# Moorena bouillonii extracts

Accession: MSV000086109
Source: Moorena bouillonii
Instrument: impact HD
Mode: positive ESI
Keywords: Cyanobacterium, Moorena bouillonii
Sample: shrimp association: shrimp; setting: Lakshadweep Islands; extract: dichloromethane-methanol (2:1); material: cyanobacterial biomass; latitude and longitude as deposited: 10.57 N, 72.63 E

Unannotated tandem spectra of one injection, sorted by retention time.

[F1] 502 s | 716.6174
LARGE [over 25%] at m/z 716.6169.
MEDIUM [5 to 25%] at m/z 649.5170.
SMALL [up to 5%] at m/z 146.9814	308.2475	374.2577	375.2585	420.2965	628.6144	713.5779	714.5933	714.6928.

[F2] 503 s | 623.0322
LARGE [over 25%] at m/z 477.9846	540.0046	558.0138	623.0317.
MEDIUM [5 to 25%] at m/z 125.9657	287.9323	289.9327	291.9272	331.9458	349.9530	351.9494	393.9631	413.9711	415.9668	455.9801	457.9737	475.9896	541.0059	559.0220	620.3896.
SMALL [up to 5%] at m/z 269.9244	309.9433	311.9413	333.9400	371.9594	373.9569	395.9580	478.9710.

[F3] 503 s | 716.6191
LARGE [over 25%] at m/z 716.6188.
SMALL [up to 5%] at m/z 123.0152	308.2447	374.2569	420.3055	431.3503	434.2766	626.6674	627.6133	649.5258	650.5277	713.3614	713.5255	713.5849	713.7045	714.6125	714.6529	714.7077.

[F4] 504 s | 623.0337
LARGE [over 25%] at m/z 393.9634	475.9879	477.9845	540.0049	558.0156	623.0319.
MEDIUM [5 to 25%] at m/z 287.9339	289.9338	291.9273	331.9452	351.9512	353.9482	413.9653	415.9663	455.9820	457.9785	541.0095	620.3883.
SMALL [up to 5%] at m/z 125.9642	274.9171	290.9137	309.9389	478.9822	621.3903.

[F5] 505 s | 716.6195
LARGE [over 25%] at m/z 716.6182.
SMALL [up to 5%] at m/z 308.2437	309.2500	374.2581	420.2997	421.3106	627.6119	649.5117	713.5705	713.7046	714.4673	714.6052	714.6960.

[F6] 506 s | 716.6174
LARGE [over 25%] at m/z 716.6187.
SMALL [up to 5%] at m/z 181.0606	197.0596	308.2444	374.2624	420.3047	421.2993	434.2782	627.6039	649.5147	713.5568	713.6085	713.7104	714.5498	714.6013.

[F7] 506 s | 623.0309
LARGE [over 25%] at m/z 477.9857	540.0035	558.0150	623.0328.
MEDIUM [5 to 25%] at m/z 125.9658	331.9448	351.9522	393.9618	395.9620	413.9692	415.9661	455.9835	457.9771	475.9905	478.9873	541.0078	620.3801	620.5427.
SMALL [up to 5%] at m/z 289.9322	353.9464	373.9564	559.0187.

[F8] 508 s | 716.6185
LARGE [over 25%] at m/z 716.6182.
SMALL [up to 5%] at m/z 308.2441	309.2528	374.2603	420.2955	713.3394	713.5723	713.6855	714.5915	714.7019.

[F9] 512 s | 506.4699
LARGE [over 25%] at m/z 506.4693.
MEDIUM [5 to 25%] at m/z 434.3717.
SMALL [up to 5%] at m/z 181.0619	364.3054	435.3797	437.1904	504.4582.

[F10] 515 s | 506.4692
LARGE [over 25%] at m/z 506.4704.
MEDIUM [5 to 25%] at m/z 434.3738	504.4541.
SMALL [up to 5%] at m/z 137.0294	339.1296	435.3790	437.1908	503.3327	503.4327	504.2769.

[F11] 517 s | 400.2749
LARGE [over 25%] at m/z 400.2747.
SMALL [up to 5%] at m/z 90.9451	283.2485.

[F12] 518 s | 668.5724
LARGE [over 25%] at m/z 374.2612	414.3660	415.3697	432.3797	433.3797.
MEDIUM [5 to 25%] at m/z 105.0408	134.0701	164.0840	179.0434	209.0596	372.2403	395.2375	396.3590	434.3832	634.4687	650.5879	651.5953	666.5571	666.6221.

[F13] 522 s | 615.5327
LARGE [over 25%] at m/z 615.5310.
MEDIUM [5 to 25%] at m/z 312.1664	362.1844	374.2584	613.5150.
SMALL [up to 5%] at m/z 157.0644	193.0627	210.1280	223.0783	237.0923	267.1062	295.1379	375.2586	489.2955	613.3109.

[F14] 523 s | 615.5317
LARGE [over 25%] at m/z 615.5308.
MEDIUM [5 to 25%] at m/z 181.0626	224.1464	362.1837	374.2591.
SMALL [up to 5%] at m/z 100.0852	237.0942	239.0760	262.1259	312.1704	335.2080	612.5892	613.5150.

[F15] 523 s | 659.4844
LARGE [over 25%] at m/z 591.4950	618.4490	620.4434	656.4243	656.5594	657.5607.
MEDIUM [5 to 25%] at m/z 360.2445	361.2469	592.4993	619.4579	621.4490	657.4264.
SMALL [up to 5%] at m/z 210.1319	295.1382.

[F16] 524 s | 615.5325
LARGE [over 25%] at m/z 615.5350.
MEDIUM [5 to 25%] at m/z 210.1320	239.0732	262.1267	362.1841	374.2548.
SMALL [up to 5%] at m/z 157.0648	224.1477	237.0927	246.1328	312.1732	313.1723	335.2062	613.4260	613.5229.

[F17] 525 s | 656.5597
LARGE [over 25%] at m/z 360.2444	618.4464	619.4506	620.4426	654.4222	656.5586.
MEDIUM [5 to 25%] at m/z 312.1654	361.2487	591.4968	592.4952	621.4501	654.5387	654.6519.
SMALL [up to 5%] at m/z 225.1515	326.1783	362.2441	576.4431	582.4684	622.4481	653.5346	653.5902.

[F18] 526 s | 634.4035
LARGE [over 25%] at m/z 239.0741	366.1812	479.2715	634.4039.
MEDIUM [5 to 25%] at m/z 210.1313	224.1488	225.0571	246.1319	352.1638	480.2701.
SMALL [up to 5%] at m/z 100.0817	124.9955	156.1157	226.0600	226.1971	232.1143	240.0789	250.1272	264.1474	313.1658	353.1651	355.2462	367.1823	377.2344	481.2837	631.5994	632.5368	632.5991.

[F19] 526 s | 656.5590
LARGE [over 25%] at m/z 360.2432	591.4946	618.4476	619.4514	620.4465	654.4244	656.5600.
MEDIUM [5 to 25%] at m/z 361.2497	435.3498	592.4961	621.4513	622.4577	653.5363	654.5372	654.5963	654.6475.
SMALL [up to 5%] at m/z 90.9452	224.1483	237.0941	320.2205	326.1927	374.2597	582.4720	593.5046	653.5939.

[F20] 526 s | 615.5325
LARGE [over 25%] at m/z 615.5322.
MEDIUM [5 to 25%] at m/z 262.1284	362.1803	374.2579.
SMALL [up to 5%] at m/z 210.1314	224.1468	237.0914	489.3017	613.5115.

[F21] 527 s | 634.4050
LARGE [over 25%] at m/z 225.0574	352.1649	366.1795	634.4035.
MEDIUM [5 to 25%] at m/z 210.1303	224.1471	232.1139	239.0733	246.1315	367.1846	479.2699	480.2709.
SMALL [up to 5%] at m/z 123.0551	124.9933	156.1150	225.1496	226.0555	226.1991	240.0746	250.1324	264.1447	313.1693	348.1700	353.1667	355.2479	632.5305.

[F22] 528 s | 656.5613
LARGE [over 25%] at m/z 360.2438	591.4910	618.4467	619.4491	620.4473	654.4240	656.5610.
MEDIUM [5 to 25%] at m/z 361.2439	435.3491	592.5036	621.4471	622.4605	654.5217.
SMALL [up to 5%] at m/z 197.0573	211.0728	576.4307	582.4683	583.4722	653.5233	654.6490.

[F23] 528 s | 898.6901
LARGE [over 25%] at m/z 898.6909.
SMALL [up to 5%] at m/z 248.1096	262.1229	602.3781	603.3775	672.5001	757.5585	785.6027.

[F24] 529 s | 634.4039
LARGE [over 25%] at m/z 225.0565	239.0743	352.1640	479.2683	634.4034.
MEDIUM [5 to 25%] at m/z 210.1307	224.1481	353.1718	366.1806	367.1845.
SMALL [up to 5%] at m/z 124.9943	156.1153	226.0575	232.1132	240.0761	246.1295	247.1368	250.1270	312.1632	354.1687	368.1815	379.2092	480.2741	481.2863	631.4257	631.5333	632.5224	632.6260.

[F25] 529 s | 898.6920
LARGE [over 25%] at m/z 898.6920.
MEDIUM [5 to 25%] at m/z 602.3764.
SMALL [up to 5%] at m/z 248.1122	262.1256	489.2917	603.3842	605.2417	672.5251.

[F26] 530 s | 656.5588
LARGE [over 25%] at m/z 360.2432	618.4469	619.4529	620.4449	654.4232	656.5582.
MEDIUM [5 to 25%] at m/z 361.2477	591.4956	621.4467	653.5768	654.5621	654.6553.
SMALL [up to 5%] at m/z 181.1395	224.1479	237.0902	653.3729	653.6776.

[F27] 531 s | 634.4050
LARGE [over 25%] at m/z 225.0558	239.0733	352.1638	366.1812	634.4036.
MEDIUM [5 to 25%] at m/z 210.1313	224.1470	226.0635	246.1338	353.1675	479.2697	480.2706.
SMALL [up to 5%] at m/z 100.0813	124.9934	156.1156	196.1488	211.1345	232.1145	233.1201	240.0763	264.1437	312.1717	334.1531	367.1854	377.2305	379.2128	631.5154	632.5527.

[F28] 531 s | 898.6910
LARGE [over 25%] at m/z 898.6912.
MEDIUM [5 to 25%] at m/z 602.3744.
SMALL [up to 5%] at m/z 224.1443	248.1155	263.1304	376.1950	480.2750	489.2934	544.4347	603.3812	605.2343	785.6122.

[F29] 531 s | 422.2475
LARGE [over 25%] at m/z 114.1001.
MEDIUM [5 to 25%] at m/z 100.0831	115.1019	121.0385	146.9577	184.1111	237.0941	422.2473.
SMALL [up to 5%] at m/z 251.1122	349.1574	420.2978.

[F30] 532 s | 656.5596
LARGE [over 25%] at m/z 618.4487	656.5598.
MEDIUM [5 to 25%] at m/z 360.2412	361.2474	591.4966	619.4467	620.4500	621.4464	622.4661	654.4219	654.5361	654.6674.
SMALL [up to 5%] at m/z 181.1373	583.4782	653.5058.

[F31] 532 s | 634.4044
LARGE [over 25%] at m/z 225.0569	239.0737	352.1639	366.1809	479.2673	634.4041.
MEDIUM [5 to 25%] at m/z 210.1305	224.1490	367.1816	480.2728.
SMALL [up to 5%] at m/z 100.0824	124.9963	155.0425	156.1149	211.1330	226.0600	232.1157	240.0760	246.1319	250.1281	264.1424	312.1719	323.1341	353.1673	355.2474	631.5236	632.3840	632.6136.

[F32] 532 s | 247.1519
LARGE [over 25%] at m/z 124.0611.
MEDIUM [5 to 25%] at m/z 83.0285	107.0322	125.0641	148.0630	165.0905.
SMALL [up to 5%] at m/z 149.0681	189.0935.

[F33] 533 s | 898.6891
LARGE [over 25%] at m/z 898.6887.
MEDIUM [5 to 25%] at m/z 489.2935	602.3767.
SMALL [up to 5%] at m/z 224.1475	248.1116	362.1857	366.1881	490.2886	603.3781	785.5951.

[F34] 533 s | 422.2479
LARGE [over 25%] at m/z 114.1008.
MEDIUM [5 to 25%] at m/z 100.0838	115.1052	135.0530	184.1157	237.0970	321.1298	365.1866	378.2892	419.2757	422.2508.

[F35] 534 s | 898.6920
LARGE [over 25%] at m/z 898.6909.
MEDIUM [5 to 25%] at m/z 602.3793.
SMALL [up to 5%] at m/z 224.1502	248.1137	262.1256	362.1895	366.1786	376.2046	377.2219	433.2038	479.2620	489.2864	603.3932	785.6107.

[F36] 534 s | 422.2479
LARGE [over 25%] at m/z 114.1007.
MEDIUM [5 to 25%] at m/z 84.0478	115.1051	160.1106	237.0945	251.0726	251.1082	349.1526	419.3091	422.2458.

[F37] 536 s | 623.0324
LARGE [over 25%] at m/z 477.9874	540.0038	558.0164	623.0323.
MEDIUM [5 to 25%] at m/z 289.9321	311.9374	331.9429	351.9510	393.9632	413.9690	415.9656	455.9820	475.9903	541.0022	620.5403.
SMALL [up to 5%] at m/z 291.9247	329.9460	333.9415	457.9770.

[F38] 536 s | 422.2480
LARGE [over 25%] at m/z 114.1005.
MEDIUM [5 to 25%] at m/z 115.1053	160.1111	237.0956	422.2452.
SMALL [up to 5%] at m/z 85.0576	251.0834	420.2678.

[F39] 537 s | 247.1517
LARGE [over 25%] at m/z 124.0603	148.0620.
MEDIUM [5 to 25%] at m/z 107.0316	125.0639	165.0908.
SMALL [up to 5%] at m/z 83.0291	149.0628.

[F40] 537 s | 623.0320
LARGE [over 25%] at m/z 477.9836	540.0035	558.0142	623.0318.
MEDIUM [5 to 25%] at m/z 269.9219	289.9281	331.9440	351.9511	393.9645	413.9702	415.9681	455.9830	475.9882	541.0088	620.3880.
SMALL [up to 5%] at m/z 329.9502	333.9449	352.9329	395.9557	457.9796	620.5436.

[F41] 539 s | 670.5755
LARGE [over 25%] at m/z 374.2593	670.5754.
MEDIUM [5 to 25%] at m/z 375.2638	632.4636	668.5615.
SMALL [up to 5%] at m/z 124.0210	164.0863	167.0457	248.1831	264.1759	311.2815	372.2434	373.2430	376.2642	377.2653	380.2116	416.1911	601.5206	605.5157	633.4716	634.4627	635.4615	636.4550	650.5543	651.5593	668.4403	668.6975.

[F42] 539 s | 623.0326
LARGE [over 25%] at m/z 477.9873	540.0023	558.0139	623.0314.
MEDIUM [5 to 25%] at m/z 125.9636	289.9301	331.9421	351.9537	373.9521	388.3504	393.9633	413.9693	415.9677	416.9569	455.9821	475.9905	541.0045.
SMALL [up to 5%] at m/z 269.9190	352.9345	353.9471	395.9576	457.9796	478.9971	620.3937.

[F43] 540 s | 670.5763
LARGE [over 25%] at m/z 374.2586	670.5757.
MEDIUM [5 to 25%] at m/z 375.2639.
SMALL [up to 5%] at m/z 167.0466	221.0975	248.1828	372.2443	376.2681	390.2492	416.1905	632.4615	633.4702	634.4652	635.4585	668.4407	668.5577.

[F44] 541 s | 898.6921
LARGE [over 25%] at m/z 898.6910.
MEDIUM [5 to 25%] at m/z 602.3765.
SMALL [up to 5%] at m/z 224.1488	232.1149	239.0713	248.1125	262.1301	352.1705	362.1888	376.2075	479.2714	489.2932	490.3011	603.3868	658.4952	659.5071	757.5670	785.6027.

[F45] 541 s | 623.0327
LARGE [over 25%] at m/z 477.9869	540.0037	558.0145	623.0303.
MEDIUM [5 to 25%] at m/z 311.9363	331.9433	351.9505	388.3475	393.9629	413.9699	415.9643	455.9843	457.9749	475.9880	541.0101.
SMALL [up to 5%] at m/z 269.9264	290.9180	291.9263	559.0206	620.5351.

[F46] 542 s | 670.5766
LARGE [over 25%] at m/z 374.2586	670.5762.
MEDIUM [5 to 25%] at m/z 375.2622.
SMALL [up to 5%] at m/z 167.0461	248.1850	334.2224	376.2668	632.4644	633.4707	634.4632	668.4381	668.5593.

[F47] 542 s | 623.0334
LARGE [over 25%] at m/z 477.9850	540.0046	558.0143	623.0323.
MEDIUM [5 to 25%] at m/z 289.9339	331.9456	351.9555	388.3503	393.9638	413.9688	415.9682	455.9837	475.9906	541.0093	559.0226	620.5339.
SMALL [up to 5%] at m/z 204.9541	290.9144	291.9301	309.9437	329.9548	349.9553	416.9628	457.9786	478.9795	621.3957.

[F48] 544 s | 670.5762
LARGE [over 25%] at m/z 374.2592	670.5763.
MEDIUM [5 to 25%] at m/z 375.2623.
SMALL [up to 5%] at m/z 167.0469	248.1825	334.2262	376.2640	632.4605	634.4617	668.4426	668.5540.

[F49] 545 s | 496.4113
LARGE [over 25%] at m/z 230.1015	300.1833	496.4116.
MEDIUM [5 to 25%] at m/z 123.0150	237.0941	237.1302	298.1678	301.1857	318.7816	336.7936	493.2188.
SMALL [up to 5%] at m/z 158.9417	172.9591	196.9787	381.7861	493.2696	494.2181	494.5618.

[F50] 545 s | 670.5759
LARGE [over 25%] at m/z 374.2589	670.5759.
MEDIUM [5 to 25%] at m/z 375.2615.
SMALL [up to 5%] at m/z 167.0461	248.1842	334.2267	376.2657	390.2516	632.4615	668.4366	668.5657.

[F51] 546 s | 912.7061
LARGE [over 25%] at m/z 912.7064.
SMALL [up to 5%] at m/z 196.9707	224.1502	239.0720	262.1257	263.1320	366.1812	376.2013	479.2736	503.3015	504.3077	616.3943	617.3959	672.5161	799.6116	800.6346.
